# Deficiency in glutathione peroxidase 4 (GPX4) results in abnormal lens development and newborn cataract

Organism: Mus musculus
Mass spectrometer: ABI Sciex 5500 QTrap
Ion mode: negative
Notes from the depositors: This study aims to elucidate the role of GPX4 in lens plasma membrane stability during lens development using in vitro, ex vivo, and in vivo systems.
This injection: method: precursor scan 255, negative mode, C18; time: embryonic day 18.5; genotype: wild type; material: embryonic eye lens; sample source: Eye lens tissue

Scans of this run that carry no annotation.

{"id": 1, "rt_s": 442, "peak_list": [[301.8,100],[351.4,80],[392.8,65],[407.0,63],[418.7,58],[358.8,45],[718.5,40],[321.8,38],[399.5,28],[667.7,23],[496.2,22],[512.1,22],[373.9,18],[573.4,17],[337.0,15],[505.2,13],[613.2,13],[758.5,13],[446.6,12],[436.6,10],[553.6,10],[748.1,10]]}

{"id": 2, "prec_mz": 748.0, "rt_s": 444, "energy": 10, "peak_list": [[747.9,100],[543.9,46],[628.0,43],[608.0,39],[687.9,36],[727.8,36],[391.0,35],[394.0,35],[563.9,32],[384.2,32],[619.9,30],[523.9,29],[568.0,28],[480.1,26],[349.0,26],[410.9,25],[430.9,25],[390.0,23],[587.9,22],[483.9,22],[371.1,21],[473.9,21]]}

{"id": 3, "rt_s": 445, "peak_list": [[301.0,100],[351.2,20],[358.8,18],[369.7,16],[379.0,14],[342.2,12],[391.0,10],[404.3,10],[319.4,8],[430.0,7],[532.0,7],[315.0,5],[327.2,4],[435.6,4],[446.9,4],[510.0,4]]}

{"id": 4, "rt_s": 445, "peak_list": [[301.3,100],[779.1,54],[512.0,49],[385.0,41],[532.1,37],[614.1,25],[483.8,23],[370.5,21],[455.6,21],[436.0,20],[446.7,18],[405.7,16],[343.4,15],[351.6,15],[539.3,15],[806.0,15],[631.0,14],[338.8,13],[395.2,13],[356.0,9],[378.0,9],[399.1,9]]}

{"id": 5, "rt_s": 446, "peak_list": [[511.7,100],[301.2,88],[338.9,56],[393.2,55],[426.4,39],[418.3,34],[614.1,34],[379.1,33],[358.9,31],[777.0,26],[351.3,22],[435.2,20],[492.2,19],[470.9,17],[707.0,17],[525.2,16],[371.7,13],[556.2,12],[598.4,12],[899.0,12],[532.8,10],[402.8,9]]}

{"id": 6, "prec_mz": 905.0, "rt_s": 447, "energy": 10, "peak_list": [[904.8,100],[416.9,57],[419.0,51],[617.0,49],[676.9,49],[580.9,43],[804.9,42],[864.9,40],[369.0,39],[396.9,39],[492.9,39],[700.9,37],[884.8,37],[488.8,36],[743.0,36],[515.0,34],[323.0,33],[540.9,33],[584.9,33],[738.9,33],[365.1,31],[636.9,31]]}

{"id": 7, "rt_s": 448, "peak_list": [[358.9,100],[301.3,94],[511.3,82],[613.7,52],[406.7,37],[466.5,36],[393.3,32],[327.1,24],[445.2,24],[351.1,23],[532.5,23],[585.0,22],[929.7,21],[599.9,20],[313.0,18],[323.1,18],[335.2,18],[705.8,16],[955.8,16],[319.3,15],[379.2,15],[386.3,15]]}

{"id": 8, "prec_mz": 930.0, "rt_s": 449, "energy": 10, "peak_list": [[653.3,100],[654.2,47],[745.8,44],[598.1,32],[663.8,32],[708.4,32],[420.9,31],[530.9,24],[423.0,23],[707.4,22],[437.0,20],[665.9,20],[547.9,18],[607.9,18],[569.9,17],[649.8,17],[654.4,17],[665.0,17],[543.0,16],[850.0,16],[929.8,15],[403.1,14]]}

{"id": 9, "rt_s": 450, "peak_list": [[301.2,100],[359.0,32],[511.4,29],[393.1,25],[614.0,25],[351.2,20],[338.9,9],[660.0,8],[381.0,8],[585.0,8],[402.2,5],[524.6,5],[804.0,5],[372.2,5],[812.2,5],[327.3,5],[836.7,5]]}

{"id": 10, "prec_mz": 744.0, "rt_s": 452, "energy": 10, "peak_list": [[743.8,100],[683.9,51],[159.0,49],[723.8,47],[619.9,42],[390.9,38],[424.1,33],[557.9,32],[496.0,30],[559.9,30],[563.9,30],[593.1,30],[414.0,28],[421.9,27],[430.5,27],[499.9,26],[615.9,25],[376.0,24],[363.0,23],[573.8,23],[328.1,22],[299.0,20]]}

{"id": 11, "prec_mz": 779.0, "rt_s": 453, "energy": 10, "peak_list": [[778.9,100],[718.8,58],[554.9,56],[574.9,44],[509.0,43],[678.9,43],[658.9,37],[698.9,37],[515.1,36],[618.9,34],[530.9,33],[634.9,32],[486.9,31],[594.9,31],[738.9,31],[534.9,29],[426.8,28],[518.9,27],[522.9,26],[365.0,25],[528.9,24],[477.0,23]]}

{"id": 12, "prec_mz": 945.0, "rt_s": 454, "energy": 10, "peak_list": [[924.9,100],[740.9,98],[656.9,94],[325.0,90],[600.9,65],[844.8,61],[476.9,53],[343.0,51],[588.9,51],[801.0,51],[884.7,51],[353.0,47],[402.9,47],[511.0,47],[568.8,47],[592.9,47],[787.0,47],[681.1,43],[945.3,43],[618.8,41],[634.8,41],[781.0,41]]}

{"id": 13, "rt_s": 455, "peak_list": [[301.2,100],[511.5,94],[613.8,55],[538.8,36],[351.2,34],[340.4,32],[358.9,21],[393.2,20],[435.7,20],[379.8,15],[398.4,14],[314.5,13],[661.8,12],[405.1,11],[778.6,10],[420.1,10],[805.0,10],[731.8,6],[973.8,6],[386.6,5],[412.0,5],[586.6,5]]}

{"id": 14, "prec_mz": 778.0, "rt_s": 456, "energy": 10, "peak_list": [[777.9,100],[718.0,69],[410.9,61],[633.9,58],[594.0,52],[757.9,46],[385.9,39],[718.3,39],[436.0,34],[330.0,31],[439.1,30],[554.0,30],[440.9,29],[677.9,29],[759.9,29],[457.0,27],[608.9,27],[674.0,27],[481.0,26],[697.9,26],[468.1,25],[485.9,25]]}

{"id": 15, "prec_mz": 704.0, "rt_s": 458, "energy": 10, "peak_list": [[703.9,100],[643.9,67],[432.7,63],[387.0,55],[683.9,44],[455.9,43],[477.9,41],[623.9,41],[412.0,39],[603.9,36],[499.9,35],[495.9,35],[408.0,34],[438.0,34],[663.9,34],[431.9,32],[347.0,29],[368.9,29],[560.0,27],[416.0,27],[473.9,27],[400.0,26]]}

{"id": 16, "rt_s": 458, "peak_list": [[613.6,100],[301.3,92],[511.5,50],[403.2,20],[418.4,20],[434.5,20],[537.8,17],[351.2,16],[359.2,15],[392.7,13],[314.4,9],[324.2,9],[342.7,9],[807.0,8],[494.0,7],[949.3,6],[554.6,5],[382.3,5],[409.2,4],[597.3,4],[751.8,4]]}

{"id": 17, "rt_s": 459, "peak_list": [[613.5,100],[511.7,71],[301.2,65],[436.3,29],[351.2,22],[709.7,22],[661.9,16],[537.7,13],[464.3,12],[322.7,11],[402.8,11],[507.3,9],[930.8,9],[418.8,9],[481.4,8],[487.0,8],[584.6,8],[339.6,7],[344.4,7],[359.0,7],[393.2,7],[457.6,7]]}

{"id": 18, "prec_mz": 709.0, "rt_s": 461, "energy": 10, "peak_list": [[708.9,100],[668.9,68],[524.9,60],[648.8,57],[628.9,45],[440.9,44],[688.8,41],[608.9,38],[544.9,36],[504.9,35],[588.9,35],[562.9,33],[435.0,33],[461.0,33],[417.0,31],[436.9,31],[465.0,30],[564.9,30],[329.1,26],[337.0,26],[502.8,26],[377.0,25]]}

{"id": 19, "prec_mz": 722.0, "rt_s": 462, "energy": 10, "peak_list": [[721.9,100],[283.2,83],[701.9,45],[642.0,27],[582.0,24],[495.9,23],[433.0,22],[490.0,22],[407.9,22],[614.4,21],[385.2,21],[556.0,20],[376.0,19],[447.0,19],[382.0,18],[367.0,17],[424.0,17],[356.9,16],[640.0,16],[503.8,15],[511.9,15],[517.9,15]]}

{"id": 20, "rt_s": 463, "peak_list": [[613.8,100],[511.9,26],[301.2,13],[352.0,13],[537.4,12],[323.0,10],[393.2,10],[581.4,7],[403.7,6],[947.0,6],[972.6,5],[418.5,5],[341.4,4],[386.3,4],[448.7,4]]}

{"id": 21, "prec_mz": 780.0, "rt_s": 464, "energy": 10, "peak_list": [[779.9,100],[780.4,38],[575.8,37],[635.9,33],[659.9,31],[699.9,30],[555.9,29],[516.0,28],[391.0,27],[536.0,25],[616.0,25],[596.0,24],[633.9,24],[550.0,23],[394.1,22],[679.9,22],[437.9,22],[600.0,22],[656.0,21],[435.9,20],[483.9,20],[414.0,19]]}

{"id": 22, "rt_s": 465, "peak_list": [[613.9,100],[301.2,78],[511.4,29],[507.3,22],[351.4,14],[358.8,11],[538.1,10],[400.8,9],[373.2,8],[354.7,7],[323.8,6],[463.0,5],[660.8,5],[517.8,5],[344.1,4],[423.5,4],[446.0,4]]}

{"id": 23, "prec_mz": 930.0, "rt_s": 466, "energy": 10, "peak_list": [[255.2,100],[633.0,84],[406.0,49],[825.8,49],[462.9,42],[569.0,35],[493.0,30],[637.8,28],[303.0,23],[527.0,23],[610.0,23],[873.3,23],[541.2,21],[909.8,21],[371.0,19],[481.0,19],[579.9,19],[707.3,19],[781.9,19],[298.9,16],[654.2,16],[372.9,14]]}

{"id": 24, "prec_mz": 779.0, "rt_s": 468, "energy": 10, "peak_list": [[778.9,100],[531.0,65],[574.9,61],[594.8,45],[659.1,43],[430.9,40],[488.9,40],[513.0,40],[532.9,40],[486.9,36],[514.8,35],[592.8,34],[474.9,32],[485.0,30],[678.8,30],[614.9,30],[654.8,27],[758.8,27],[550.9,26],[319.1,25],[429.0,25],[442.9,25]]}

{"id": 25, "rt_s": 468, "peak_list": [[613.9,100],[301.3,38],[511.7,22],[443.2,20],[351.4,17],[507.3,12],[399.4,11],[359.0,10],[341.0,10],[486.9,9],[972.0,9],[568.0,7],[419.3,7],[322.9,6],[751.6,6],[393.2,6],[930.1,6],[523.5,5]]}

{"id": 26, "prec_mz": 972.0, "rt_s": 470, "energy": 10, "peak_list": [[255.2,100],[281.2,23],[297.2,14],[299.1,9],[643.9,9],[443.8,8],[952.7,8],[401.0,8],[828.0,8],[871.9,7],[593.9,7],[367.0,6],[791.8,6],[658.5,6],[699.8,6],[808.0,6],[677.9,6],[971.8,6],[607.9,5],[931.9,5],[646.7,5],[427.9,5]]}

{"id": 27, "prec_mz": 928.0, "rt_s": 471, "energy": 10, "peak_list": [[655.8,100],[928.3,100],[482.2,88],[659.9,83],[887.8,75],[405.9,62],[827.8,62],[329.0,58],[807.8,58],[255.2,50],[458.9,50],[539.9,50],[907.9,50],[646.0,38],[782.0,38],[351.0,33],[392.0,33],[480.9,33],[632.9,33],[863.9,33],[927.8,33],[281.2,29]]}

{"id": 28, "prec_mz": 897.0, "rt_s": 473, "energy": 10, "peak_list": [[692.9,100],[836.8,75],[876.8,67],[856.8,65],[511.1,61],[630.9,61],[520.9,57],[896.9,54],[550.9,52],[522.8,48],[281.2,45],[816.8,45],[354.9,43],[377.0,43],[672.9,43],[757.0,42],[462.9,39],[572.9,39],[344.9,38],[401.0,38],[611.0,38],[614.9,38]]}

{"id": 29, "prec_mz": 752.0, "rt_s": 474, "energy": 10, "peak_list": [[751.9,100],[691.9,48],[651.9,43],[711.9,40],[467.9,38],[731.9,33],[631.9,30],[648.0,30],[733.9,29],[388.9,29],[434.9,29],[611.9,29],[458.0,27],[525.9,27],[566.0,27],[507.9,26],[316.2,25],[605.9,24],[567.9,24],[627.8,24],[671.9,24],[303.3,23]]}

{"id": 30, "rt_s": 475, "peak_list": [[301.2,100],[613.7,64],[351.1,23],[359.0,21],[537.6,19],[507.5,18],[511.6,16],[931.2,15],[355.0,15],[322.6,14],[339.1,13],[471.7,10],[582.1,9],[496.5,9],[405.4,9],[397.9,8],[682.0,8],[946.6,8],[710.2,8],[385.2,7],[720.2,6],[555.2,6]]}

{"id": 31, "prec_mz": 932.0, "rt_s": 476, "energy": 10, "peak_list": [[342.0,100],[303.1,80],[541.9,74],[592.9,74],[931.8,74],[562.1,61],[598.8,61],[597.9,59],[632.0,59],[871.8,57],[409.9,56],[695.9,56],[831.9,56],[520.9,52],[679.0,50],[428.0,48],[603.9,48],[469.0,46],[348.1,43],[547.9,43],[687.9,43],[647.9,41]]}

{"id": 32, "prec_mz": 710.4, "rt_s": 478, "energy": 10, "peak_list": [[526.0,100],[710.2,88],[377.0,74],[505.0,70],[395.9,65],[399.0,61],[630.9,61],[530.0,60],[650.9,60],[689.8,60],[315.1,54],[467.0,54],[414.9,53],[456.7,53],[547.0,53],[441.9,51],[352.9,49],[413.0,49],[462.9,49],[692.9,49],[423.9,47],[426.0,47]]}

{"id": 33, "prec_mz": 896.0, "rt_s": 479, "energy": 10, "peak_list": [[572.0,100],[875.9,90],[711.9,71],[691.9,62],[895.8,60],[516.0,48],[672.0,46],[172.1,44],[543.0,43],[371.0,41],[751.9,38],[771.8,38],[816.0,38],[723.4,36],[309.0,35],[399.9,33],[433.2,33],[418.9,32],[319.0,30],[519.9,30],[607.9,30],[709.8,30]]}

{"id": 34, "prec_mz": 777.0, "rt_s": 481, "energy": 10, "peak_list": [[776.9,100],[632.9,49],[552.9,48],[756.8,46],[533.0,45],[695.0,42],[508.9,40],[482.9,38],[716.9,37],[570.9,36],[677.0,36],[528.9,35],[428.9,32],[530.9,32],[696.9,32],[592.9,31],[512.8,30],[616.9,30],[450.9,27],[564.9,27],[438.9,27],[572.9,26]]}

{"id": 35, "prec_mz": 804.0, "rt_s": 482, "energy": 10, "peak_list": [[744.4,100],[803.9,65],[615.9,61],[683.9,45],[113.0,44],[529.9,44],[404.0,42],[743.9,40],[427.9,39],[494.1,39],[535.9,39],[365.9,38],[463.9,35],[506.9,34],[346.0,32],[539.9,31],[560.1,31],[680.0,31],[804.4,31],[763.9,29],[512.0,27],[623.9,26]]}

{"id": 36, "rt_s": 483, "peak_list": [[323.7,100],[339.9,100],[597.6,49],[392.8,47],[947.0,47],[379.1,46],[358.7,43],[491.0,43],[506.5,41],[613.9,37],[417.3,33],[404.8,31],[472.6,29],[647.2,29],[425.0,26],[354.4,21],[553.9,21],[792.2,21],[314.9,16],[362.4,14],[708.3,14],[841.2,14]]}

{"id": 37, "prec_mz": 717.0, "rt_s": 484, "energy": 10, "peak_list": [[676.9,100],[512.9,96],[636.8,91],[716.9,81],[596.9,77],[507.1,71],[696.9,71],[454.9,64],[400.9,50],[530.9,49],[313.1,46],[656.9,44],[447.9,41],[536.9,41],[552.8,40],[358.9,38],[532.9,38],[449.3,37],[473.0,36],[474.9,36],[490.9,36],[493.0,36]]}

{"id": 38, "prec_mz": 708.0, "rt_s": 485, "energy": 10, "peak_list": [[707.9,100],[443.9,88],[662.3,82],[667.9,82],[687.9,62],[464.0,45],[570.0,42],[413.9,38],[525.8,36],[708.3,33],[341.9,30],[477.9,30],[523.9,29],[327.0,27],[661.5,27],[300.0,26],[385.9,24],[424.0,24],[474.2,24],[662.6,24],[391.0,23],[436.0,23]]}

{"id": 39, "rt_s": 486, "peak_list": [[507.8,100],[399.0,53],[439.3,32],[565.4,32],[339.0,27],[358.9,22],[453.6,20],[682.4,20],[301.3,17],[335.2,16],[354.2,16],[725.7,14],[479.5,13],[391.5,12],[893.0,12],[972.4,12],[427.6,11],[406.0,10],[599.8,10],[552.7,9],[949.0,9],[531.5,8]]}

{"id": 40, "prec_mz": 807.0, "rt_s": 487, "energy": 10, "peak_list": [[806.9,100],[482.9,81],[786.9,81],[583.0,77],[807.3,77],[506.9,71],[416.9,67],[419.0,62],[641.0,60],[727.0,56],[512.9,54],[619.0,52],[606.9,50],[600.9,48],[622.9,48],[555.0,46],[567.0,46],[398.9,44],[448.9,42],[456.9,42],[460.9,42],[564.9,42]]}

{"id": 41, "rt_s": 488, "peak_list": [[358.1,100],[613.2,51],[507.4,49],[301.4,42],[323.5,40],[719.8,34],[411.6,33],[482.0,28],[418.3,26],[423.6,24],[452.0,21],[497.4,21],[597.8,20],[532.1,19],[527.2,17],[581.2,17],[379.5,16],[474.7,16],[443.5,15],[463.4,14],[341.2,12],[540.5,10]]}

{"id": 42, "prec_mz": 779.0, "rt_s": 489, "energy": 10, "peak_list": [[778.8,100],[574.9,85],[738.9,85],[758.9,68],[435.0,63],[470.9,59],[618.9,57],[550.9,55],[576.9,54],[474.9,53],[528.9,52],[425.0,52],[514.9,50],[718.8,50],[427.0,48],[534.9,48],[391.0,45],[615.0,44],[698.8,43],[578.9,43],[438.9,42],[333.1,41]]}

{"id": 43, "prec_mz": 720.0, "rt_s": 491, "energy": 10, "peak_list": [[719.8,100],[282.3,80],[659.9,36],[392.0,28],[475.9,26],[491.9,25],[433.1,25],[639.9,24],[421.9,21],[535.9,20],[495.9,19],[340.2,18],[284.3,18],[334.0,17],[389.1,17],[380.0,17],[515.9,17],[596.0,17],[456.0,16],[470.0,16],[425.9,15],[429.0,15]]}

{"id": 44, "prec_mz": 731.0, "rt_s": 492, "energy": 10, "peak_list": [[731.2,100],[730.9,91],[466.9,36],[690.8,31],[506.9,30],[531.1,28],[487.0,26],[392.9,25],[383.0,23],[570.9,22],[484.9,21],[504.9,21],[420.9,20],[460.9,20],[610.9,20],[423.0,20],[630.9,20],[325.0,18],[566.9,18],[437.0,18],[526.9,18],[562.9,18]]}

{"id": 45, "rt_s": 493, "peak_list": [[507.2,100],[399.0,63],[379.0,41],[453.1,40],[321.8,34],[314.8,32],[358.5,25],[776.4,24],[470.2,22],[579.0,21],[334.8,20],[680.6,18],[403.0,16],[300.8,15],[363.4,14],[696.0,14],[459.4,13],[423.2,11],[419.1,9],[340.8,8],[532.8,8],[439.1,7]]}

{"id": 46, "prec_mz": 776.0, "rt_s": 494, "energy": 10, "peak_list": [[775.9,100],[612.0,89],[596.0,69],[757.9,60],[695.9,56],[464.0,48],[416.0,46],[532.0,46],[510.0,45],[591.9,45],[716.3,39],[341.2,38],[439.0,38],[491.9,38],[576.1,38],[585.9,38],[635.9,36],[465.0,35],[305.9,34],[470.0,34],[487.9,34],[528.0,34]]}

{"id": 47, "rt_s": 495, "peak_list": [[340.4,100],[507.4,94],[355.0,81],[322.8,71],[405.6,58],[373.0,44],[492.6,38],[358.9,33],[475.0,31],[418.7,27],[377.1,25],[558.9,25],[314.4,23],[779.3,19],[486.0,17],[319.8,12],[448.6,12],[620.4,12],[804.5,8],[882.8,8],[680.3,6]]}

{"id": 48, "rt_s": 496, "peak_list": [[358.6,100],[507.4,97],[340.6,46],[883.2,42],[419.0,30],[304.3,23],[581.1,20],[532.1,19],[480.1,15],[405.2,13],[466.0,11],[375.5,10],[450.0,10],[544.0,10],[778.5,9],[446.5,5]]}

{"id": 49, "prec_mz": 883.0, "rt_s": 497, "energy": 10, "peak_list": [[883.3,100],[417.2,39],[303.3,27],[579.2,16],[281.2,5],[390.9,3],[417.8,3],[439.1,3],[434.9,3],[532.9,3],[601.2,3],[297.7,2],[347.0,2],[521.0,2],[585.0,2],[601.4,2],[658.9,2],[241.0,2],[299.0,2],[482.9,2],[822.8,2]]}

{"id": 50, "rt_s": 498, "peak_list": [[314.6,100],[597.0,43],[351.7,38],[473.0,32],[453.7,30],[322.6,27],[507.0,21],[513.0,20],[300.7,14],[531.8,14],[369.4,11],[537.4,11],[418.8,9],[422.5,7],[387.3,5]]}

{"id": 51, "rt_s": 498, "peak_list": [[359.1,100],[451.1,43],[778.1,32],[341.5,27],[315.4,25],[400.3,23],[378.0,20],[569.0,20],[728.6,17],[301.3,15],[458.4,15],[535.0,15],[372.0,13],[471.2,13],[446.5,12],[334.3,10],[441.8,8],[324.0,7],[428.0,7],[806.0,7],[680.7,5]]}

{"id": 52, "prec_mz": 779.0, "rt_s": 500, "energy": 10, "peak_list": [[778.9,100],[494.9,85],[447.0,59],[758.9,59],[779.3,55],[542.9,51],[594.9,50],[526.9,48],[658.9,48],[718.9,48],[483.0,44],[508.9,44],[634.9,44],[486.9,43],[532.9,42],[574.9,40],[534.9,39],[504.9,39],[760.9,39],[491.0,37],[455.0,35],[614.9,35]]}

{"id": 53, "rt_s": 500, "peak_list": [[358.9,100],[338.8,89],[418.8,61],[454.0,53],[404.0,42],[779.0,42],[427.3,37],[805.5,37],[301.5,29],[399.6,26],[327.0,24],[470.0,24],[315.7,21],[335.6,18],[492.6,18],[618.4,13],[626.0,11],[631.5,11],[480.7,8],[532.7,8]]}

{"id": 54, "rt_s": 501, "peak_list": [[427.6,100],[358.8,96],[399.0,69],[779.3,42],[339.2,33],[481.0,25],[441.2,21],[452.3,21],[511.0,17],[369.6,12],[435.2,8],[527.0,8],[301.3,6],[386.5,6],[602.3,6],[795.7,6]]}

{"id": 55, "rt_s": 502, "peak_list": [[359.7,100],[403.2,54],[591.0,39],[713.0,39],[483.1,35],[779.2,24],[432.3,22],[322.0,17],[340.0,17],[399.2,17],[424.8,17],[448.0,17],[803.2,17],[523.6,11],[314.2,9],[881.2,9]]}

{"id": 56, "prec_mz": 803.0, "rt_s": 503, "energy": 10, "peak_list": [[802.9,100],[618.9,66],[763.0,61],[642.8,58],[418.9,50],[679.0,49],[702.8,48],[558.9,46],[657.0,44],[742.9,41],[492.9,37],[532.9,36],[391.1,34],[385.0,33],[514.9,33],[535.0,33],[598.9,33],[471.0,31],[411.0,30],[487.0,30],[473.0,28],[574.8,28]]}

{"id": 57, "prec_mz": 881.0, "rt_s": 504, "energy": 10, "peak_list": [[840.8,100],[596.9,73],[800.9,55],[626.9,50],[395.0,49],[880.9,43],[526.9,41],[575.0,39],[612.9,39],[442.9,38],[507.0,38],[635.0,38],[557.0,36],[558.9,36],[820.8,36],[860.8,36],[476.9,35],[434.9,34],[716.9,34],[636.8,32],[676.8,32],[760.8,32]]}

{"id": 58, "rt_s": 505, "peak_list": [[342.9,100],[400.7,61],[427.0,61],[484.9,57],[301.2,50],[321.8,41],[531.8,41],[408.4,39],[915.0,39],[358.9,33],[443.8,30],[458.6,28],[494.2,28],[418.5,22],[784.0,17],[778.9,13],[566.0,9],[383.3,7]]}

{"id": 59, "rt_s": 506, "peak_list": [[302.9,100],[463.0,87],[677.2,87],[334.8,78],[392.8,78],[339.4,74],[345.1,74],[384.5,70],[521.9,65],[358.6,57],[448.0,43],[531.0,43],[591.0,39],[323.2,35],[424.2,35],[353.4,26],[367.4,26],[431.4,26],[511.7,26],[778.6,22],[476.5,17],[480.5,17]]}

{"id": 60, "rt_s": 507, "peak_list": [[321.1,100],[532.1,98],[439.0,80],[363.0,60],[540.5,55],[797.0,52],[379.1,50],[498.6,43],[387.2,40],[615.0,30],[790.0,30],[339.5,27],[358.8,25],[404.8,25],[427.1,18],[369.5,15],[982.6,15],[805.8,12],[398.8,10],[393.5,5]]}

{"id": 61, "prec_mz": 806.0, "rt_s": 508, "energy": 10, "peak_list": [[806.3,100],[805.9,88],[391.1,65],[621.8,63],[785.8,60],[387.0,53],[468.9,53],[501.9,51],[551.8,42],[705.9,40],[482.8,32],[498.0,32],[513.8,32],[514.5,32],[787.7,32],[617.9,30],[538.0,28],[327.0,26],[470.9,26],[480.9,26],[515.8,26],[541.9,26]]}

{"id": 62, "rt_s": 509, "peak_list": [[552.7,100],[319.8,81],[358.5,69],[439.0,66],[641.0,66],[398.0,50],[483.5,50],[805.3,47],[301.3,44],[402.1,38],[343.0,25],[452.0,25],[314.5,19],[371.3,19],[422.3,19],[512.5,19],[462.4,16],[362.0,12],[597.5,12],[663.5,12],[626.7,9],[686.7,9]]}

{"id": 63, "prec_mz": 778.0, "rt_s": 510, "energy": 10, "peak_list": [[715.2,100],[777.9,76],[698.0,46],[533.9,43],[335.2,42],[255.2,41],[757.8,38],[485.9,34],[677.8,34],[402.1,30],[393.0,29],[737.9,29],[505.0,27],[545.9,27],[553.9,27],[523.9,26],[613.9,26],[718.3,26],[517.9,25],[360.0,24],[461.0,24],[473.0,24]]}
